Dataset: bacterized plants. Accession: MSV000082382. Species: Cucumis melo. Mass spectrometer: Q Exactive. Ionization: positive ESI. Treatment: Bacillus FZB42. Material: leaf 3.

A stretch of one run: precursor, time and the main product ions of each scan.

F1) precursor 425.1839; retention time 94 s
-----
(425.180, 100)
(107.049, 19)
(157.047, 12)
(185.042, 3)
-----

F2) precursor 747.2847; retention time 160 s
-----
(234.074, 100)
(391.149, 11)
(380.134, 11)
(474.166, 5)
(179.055, 4)
(747.290, 3)
(120.142, 3)
(135.170, 2)
(297.056, 2)
(312.850, 2)
-----

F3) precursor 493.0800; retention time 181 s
-----
(493.077, 100)
(255.016, 32)
(417.068, 26)
(272.982, 17)
(196.974, 14)
(179.009, 12)
(243.083, 10)
(261.095, 8)
(160.998, 5)
(341.062, 2)
(354.971, 2)
(256.105, 2)
(231.009, 2)
(85.029, 1)
-----

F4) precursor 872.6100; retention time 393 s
-----
(267.159, 100)
(137.060, 29)
(249.149, 28)
(534.256, 15)
(594.277, 15)
(593.275, 12)
(393.193, 8)
(533.255, 8)
(109.028, 6)
(203.143, 3)
(221.153, 3)
(375.180, 3)
(231.138, 3)
(107.086, 3)
-----

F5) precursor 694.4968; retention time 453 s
-----
(495.266, 100)
(439.204, 75)
(607.390, 52)
(551.328, 42)
(383.142, 41)
(663.456, 34)
(327.079, 19)
(484.167, 4)
(414.676, 4)
(410.685, 3)
(261.856, 3)
(222.986, 3)
(138.028, 3)
(129.924, 3)
-----
